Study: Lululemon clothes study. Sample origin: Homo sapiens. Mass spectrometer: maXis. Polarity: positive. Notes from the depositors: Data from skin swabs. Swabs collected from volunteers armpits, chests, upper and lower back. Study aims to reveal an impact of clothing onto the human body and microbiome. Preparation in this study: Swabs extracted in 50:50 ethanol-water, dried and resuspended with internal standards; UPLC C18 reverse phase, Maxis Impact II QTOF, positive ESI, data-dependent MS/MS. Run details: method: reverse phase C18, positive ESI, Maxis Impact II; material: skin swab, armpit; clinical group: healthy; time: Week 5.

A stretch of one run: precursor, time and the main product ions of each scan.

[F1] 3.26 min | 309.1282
+++, above 50% of base peak: 309.129. ++, 15-50%: 95.086	109.105	117.093	121.063	125.059	165.009	165.085	167.085	181.084	183.059	195.048	195.129	209.119	217.079	247.168	251.113	294.117	304.085	307.120	307.153. +, below 15%: 285.046.

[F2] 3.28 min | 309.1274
+++, above 50% of base peak: 309.128. ++, 15-50%: 100.115	105.034	121.026	127.076	127.110	152.107	167.106	172.137	181.050	193.137	219.017	220.987	229.137	231.098	250.942	253.026	253.165	265.080	271.208	275.151	275.194	281.026	283.019	292.072	307.117. +, below 15%: 123.118	187.115	225.014	236.999	248.124	291.188	301.009.

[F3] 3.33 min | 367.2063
+++, above 50% of base peak: 367.208. ++, 15-50%: 233.055	251.126	258.904	309.215	333.261	351.194	365.156	365.190. +, below 15%: 139.145	177.042	181.049	195.099	208.239	212.062	221.117	237.106	238.098	248.918	250.095	251.820	263.106	283.093	289.058	291.157	295.160	305.072	309.172	322.004	332.200	341.101	349.187	354.111	357.092	363.128	365.275.

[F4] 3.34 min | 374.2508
+++, above 50% of base peak: 374.254. ++, 15-50%: 171.139. +, below 15%: 85.030	107.074	121.972	129.075	135.122	150.139	153.096	153.126	167.106	170.992	172.143	172.169	181.053	188.068	195.135	199.165	213.151	233.079	234.056	263.123	269.999	274.098	302.102	321.104	325.013	325.081	334.881	338.286	341.197	345.130	353.044	355.180	366.102	372.132.

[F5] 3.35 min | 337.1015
+++, above 50% of base peak: 337.106. ++, 15-50%: 210.086	221.053	325.117	335.182. +, below 15%: 89.068	178.050	193.018	193.121	197.944	199.097	207.100	213.014	222.054	223.100	231.098	242.014	251.059	252.874	257.052	258.895	275.065	277.097	285.090	293.163	309.096	332.295	334.655	335.114	335.140.

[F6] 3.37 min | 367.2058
+++, above 50% of base peak: 367.209. ++, 15-50%: 251.124	305.257	309.171	349.195	365.137	365.198. +, below 15%: 123.041	151.087	193.082	205.076	205.199	223.148	233.103	236.969	238.058	241.104	250.145	253.137	263.122	265.139	275.092	293.135	293.159	309.145	310.172	311.179	318.320	340.050	350.224	350.873	357.127	361.066	365.100	365.161	365.170.

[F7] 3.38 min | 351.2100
+++, above 50% of base peak: 351.215. ++, 15-50%: 333.204	349.163. +, below 15%: 107.070	122.066	178.080	221.132	232.022	235.084	237.107	239.989	240.094	243.186	250.114	251.129	257.129	265.103	269.299	272.916	293.094	293.142	293.169	297.073	301.344	332.923	333.108	334.138	334.198	334.976	335.147	336.154	341.690	349.208.

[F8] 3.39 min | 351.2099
+++, above 50% of base peak: 351.213. ++, 15-50%: 333.204	349.192. +, below 15%: 93.066	107.089	167.064	177.071	192.068	195.027	197.023	208.099	211.059	227.149	266.847	269.106	271.077	275.154	290.136	293.135	305.128	305.890	306.082	309.082	309.145	309.176	315.190	327.160	330.211	330.946	333.887	334.211	347.813.

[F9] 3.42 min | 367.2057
+++, above 50% of base peak: 365.135	367.209. ++, 15-50%: 179.070	183.100	187.086	191.144	196.071	203.130	207.060	216.080	229.155	249.145	251.125	252.156	254.057	284.210	291.155	293.135	299.894	307.191	309.173	323.174	331.156	340.024	347.008	349.202	351.153	364.267	365.184. +, below 15%: 190.080	191.084	349.152	352.221	363.940	365.233.

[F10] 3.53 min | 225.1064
+++, above 50% of base peak: 225.109. ++, 15-50%: 106.982	121.059	127.076	137.097	158.972	183.092	189.120	202.946	206.974	207.137	209.137	215.086. +, below 15%: 112.988.

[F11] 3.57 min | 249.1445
+++, above 50% of base peak: 249.148. ++, 15-50%: 123.103	137.099	165.070	189.129	196.088	206.983	220.073	233.103	239.122	247.084. +, below 15%: 155.101.

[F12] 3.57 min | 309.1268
+++, above 50% of base peak: 309.129. ++, 15-50%: 81.069	97.095	111.116	113.100	119.084	136.075	138.102	158.987	164.008	164.069	175.031	175.116	183.046	201.043	203.050	211.062	215.056	221.112	225.148	229.044	230.931	245.050	265.083	268.062	275.111	279.106	286.065	287.097	291.124	293.088	293.197	303.082	307.124	307.191. +, below 15%: 223.961.

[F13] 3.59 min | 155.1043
+++, above 50% of base peak: 155.107. ++, 15-50%: 83.048	109.099	135.948	137.096	138.988. +, below 15%: 85.025	95.084	96.091	99.041	113.062	113.963	119.088	131.981	133.983	135.927	143.103.

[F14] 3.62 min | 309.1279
+++, above 50% of base peak: 309.131. ++, 15-50%: 86.030	99.051	123.041	139.074	153.106	165.047	165.091	171.015	184.991	187.110	189.126	205.110	224.044	249.144	265.070	273.090	273.185	275.101	275.196	281.901	285.231	289.186	291.116	291.181	307.158. +, below 15%: 196.071	209.869	273.222	293.087	294.764	302.884.

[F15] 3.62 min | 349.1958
+++, above 50% of base peak: 349.200. ++, 15-50%: 313.220. +, below 15%: 101.055	151.109	154.093	173.055	184.074	191.012	201.159	203.104	234.111	235.114	243.798	248.095	249.125	251.106	252.095	254.078	255.032	265.080	281.169	283.149	289.139	294.234	297.052	301.216	312.674	317.052	330.026	330.127	331.195	332.153	340.057	344.042	347.148	347.181.

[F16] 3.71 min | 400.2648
+++, above 50% of base peak: 400.269. +, below 15%: 85.028	99.077	109.064	125.086	127.114	133.102	144.099	145.047	148.118	153.099	163.125	174.963	176.103	181.071	193.159	196.867	197.155	204.122	209.039	211.097	217.111	224.939	239.089	240.174	264.105	289.268	298.073	305.079	322.140	326.980	341.929	367.971	376.841	385.109	398.407.

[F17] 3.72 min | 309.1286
+++, above 50% of base peak: 127.110	139.060	159.080	162.024	162.070	167.054	167.098	175.068	190.094	195.105	199.097	209.114	211.164	221.171	227.098	232.101	249.101	251.198	253.175	259.873	262.183	263.090	265.041	270.074	271.178	277.943	291.185	293.183	293.213	293.340	297.227	301.099	307.158	307.188. ++, 15-50%: 163.015	168.062.

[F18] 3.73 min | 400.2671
+++, above 50% of base peak: 400.268. +, below 15%: 95.084	97.058	99.082	100.112	151.148	153.165	163.149	165.101	193.087	193.181	197.155	210.137	221.150	233.112	233.995	235.087	239.158	248.136	257.084	273.077	289.217	303.051	304.095	313.096	317.932	324.880	327.152	328.169	341.127	351.100	352.194	353.099	360.385	361.123	392.104.

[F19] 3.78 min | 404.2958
+++, above 50% of base peak: 85.027	111.118	121.102	163.042	183.173	212.166	215.088	215.167	232.860	255.215	261.103	289.098	294.087	303.145	311.879	335.205	338.887	344.830	365.199	374.143	387.202	387.672	402.286	402.420. ++, 15-50%: 99.081	111.021	161.042	183.105	207.146	210.094	227.242	231.058	239.027	331.141	385.108	385.154.

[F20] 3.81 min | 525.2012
+++, above 50% of base peak: 525.207. ++, 15-50%: 159.130	173.126	182.128	190.948	213.165	221.067	227.068	232.119	234.065	254.123	255.205	266.105	281.222	288.060	293.169	297.096	313.132	321.161	323.105	340.145	360.071	424.963	427.932	444.427	466.268	468.106	471.166	472.181	472.355	475.659	489.183	507.185	509.273	513.136	523.250.

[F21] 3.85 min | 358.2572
+++, above 50% of base peak: 358.260. ++, 15-50%: 104.106	184.074	269.169	332.200. +, below 15%: 85.026	93.071	95.083	109.097	116.015	143.107	151.075	151.114	151.148	152.149	155.007	162.018	163.025	165.124	179.147	197.146	199.038	213.057	241.103	243.994	247.086	258.106	259.946	273.228	293.036	321.221	323.198	324.219	340.700	354.155	356.253.

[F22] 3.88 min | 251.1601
+++, above 50% of base peak: 251.161. +, below 15%: 97.099	116.931	116.989	121.103	125.091	133.102	144.089	151.060	171.034	177.045	179.059	181.933	182.153	193.079	203.028	215.074	216.943	217.135	227.963	233.046	233.146	233.286	234.945	235.053	236.953	249.192	249.305.

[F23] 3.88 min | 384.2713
+++, above 50% of base peak: 384.268. ++, 15-50%: 85.028	142.097	153.054	163.101	178.051	189.101	191.070	199.035	207.069	223.103	223.136	263.168	282.058	289.187	323.092	337.100	345.837	351.131	370.125	373.062	382.179	382.224. +, below 15%: 123.043	128.962	139.112	194.913	225.116	231.077	261.226	263.759	340.175	352.217	369.149	372.920	375.123.

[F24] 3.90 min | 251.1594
+++, above 50% of base peak: 251.162. ++, 15-50%: 198.931. +, below 15%: 117.086	119.087	142.023	175.129	181.055	182.126	183.108	210.051	214.934	233.116	233.149	234.949	240.959	241.036	245.088.

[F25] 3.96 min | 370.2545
+++, above 50% of base peak: 370.257. ++, 15-50%: 97.068	97.097	99.083	125.100	163.086	165.117	175.116	181.155	184.071	209.138	213.038	225.059	239.108	253.068	263.107	279.826	311.103	311.183	313.187	333.167	334.175	368.144. +, below 15%: 95.036	104.107	107.085	131.089	149.053	183.122	219.103	229.198	238.034	265.100	306.131	324.063	352.214.

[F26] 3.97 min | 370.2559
+++, above 50% of base peak: 370.258. ++, 15-50%: 85.030	99.080	227.125	280.692	368.220. +, below 15%: 104.105	109.064	121.107	123.041	131.088	143.105	149.140	165.127	169.104	177.092	181.155	183.100	184.077	184.104	197.079	201.072	209.148	217.091	257.065	282.898	287.138	307.145	309.145	316.035	318.849	335.215	351.166	352.206	353.238	368.433.

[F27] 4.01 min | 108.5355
+++, above 50% of base peak: 98.511. ++, 15-50%: 90.524.

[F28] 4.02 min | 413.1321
+++, above 50% of base peak: 142.937. ++, 15-50%: 131.088	134.103	142.965	160.950	165.091	165.127	175.105	246.139	263.138	271.200	287.104	317.010	411.201	411.285. +, below 15%: 158.029	163.081	175.147	181.047	184.101	197.126	198.129	201.162	225.142	245.137	253.194	288.117	295.161	297.214	312.227	321.186	333.032	368.242	387.128	393.268	408.125.

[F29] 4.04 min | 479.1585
+++, above 50% of base peak: 271.206	443.142	479.163. ++, 15-50%: 191.968	208.967	253.193	254.195	291.108	309.149	327.168	345.176	407.118	425.136	444.147	444.725	445.154	461.156	462.158	477.266. +, below 15%: 128.064	172.932	190.951	195.180	272.219	291.202	307.135	328.165	337.082	343.133	346.181	363.192	424.861	432.874	443.102	463.242	477.142.

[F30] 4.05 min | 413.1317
+++, above 50% of base peak: 142.937. ++, 15-50%: 159.193	181.117	205.161	237.103	273.212	365.191. +, below 15%: 125.053	142.962	143.938	160.949	161.055	161.083	163.109	179.038	187.096	192.081	195.085	200.146	211.135	213.159	225.124	236.056	239.055	248.099	253.194	254.193	263.074	263.187	266.063	271.207	272.212	329.158	377.233	394.272	411.249.

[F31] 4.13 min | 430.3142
+++, above 50% of base peak: 428.305. ++, 15-50%: 85.027	97.099	142.937	146.051	176.114	203.185	227.060	232.078	243.131	245.127	257.104	275.122	317.149	371.135	390.156	413.138	414.695	428.235	430.319. +, below 15%: 109.102	142.982	208.091	218.155	253.192	255.221	261.115	271.206	304.152	315.064	340.132	357.429	395.223	403.069	414.143	414.184.

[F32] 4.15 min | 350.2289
+++, above 50% of base peak: 153.096	183.103	350.233. ++, 15-50%: 85.027	161.130	167.098	169.957	174.111	179.049	189.121	194.088	223.095	233.186	253.197	255.214	267.114	278.880	291.136	296.185	313.210	319.978	320.901	326.151	330.935	348.178.

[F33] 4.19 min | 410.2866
+++, above 50% of base peak: 410.291. ++, 15-50%: 95.082	99.042	119.084	135.120	136.120	142.936	149.094	157.049	159.123	167.101	171.107	181.088	187.151	189.164	213.165	227.071	229.171	247.125	254.162	271.169	292.151	293.173	309.324	329.141	349.066	349.197	351.161	351.220	356.119	371.203	387.712	393.241. +, below 15%: 336.100	389.904	391.267.

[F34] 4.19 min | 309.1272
+++, above 50% of base peak: 309.129. ++, 15-50%: 95.082	98.057	147.061	167.106	207.138	215.030	228.890	252.058	265.110	267.052	275.069	275.151	279.033	288.098	291.073	292.168	293.166	293.197	301.054. +, below 15%: 113.060	167.809	236.871	254.200	271.057	280.212.

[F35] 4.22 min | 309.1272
+++, above 50% of base peak: 309.131. ++, 15-50%: 101.059	102.061	110.073	133.095	141.090	145.065	191.147	211.172	235.087	260.966	267.120	272.133	273.120	273.186	291.202	292.154	301.078	307.076. +, below 15%: 193.159	211.091	272.163	275.168	278.086	293.180.

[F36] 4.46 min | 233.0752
+++, above 50% of base peak: 233.077. ++, 15-50%: 175.007. +, below 15%: 209.111	213.040	215.030.

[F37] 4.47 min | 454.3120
+++, above 50% of base peak: 454.315. +, below 15%: 91.046	91.063	99.080	109.099	119.087	123.122	133.088	135.117	140.112	173.089	175.150	177.052	190.168	192.111	193.081	203.107	205.127	210.088	215.176	232.128	243.105	265.145	266.141	275.207	278.082	287.104	302.112	309.148	340.079	352.145	378.043	417.980	433.097	452.226	452.298.

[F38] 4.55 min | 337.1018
+++, above 50% of base peak: 337.103. ++, 15-50%: 121.098	148.975	209.079	222.108	238.120	251.170	257.103	261.059	327.160	335.191. +, below 15%: 255.178	267.130	335.136.

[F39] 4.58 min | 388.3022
+++, above 50% of base peak: 386.292	388.303. ++, 15-50%: 113.058	273.116	291.055	311.220	369.232. +, below 15%: 95.085	101.069	114.061	123.120	125.099	153.138	165.162	192.181	200.042	207.180	225.050	227.197	241.143	247.014	247.118	248.089	275.028	276.080	276.149	305.180	309.197	321.954	337.118	350.876	355.206	363.063	378.109	378.179	382.179.

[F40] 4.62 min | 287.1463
+++, above 50% of base peak: 113.060. ++, 15-50%: 113.037. +, below 15%: 99.043	113.144	113.989	114.040	114.062	167.000	183.054	185.024	193.123	210.065	217.038	225.229	231.146	242.181	263.006	266.128	268.147	270.035	277.054.
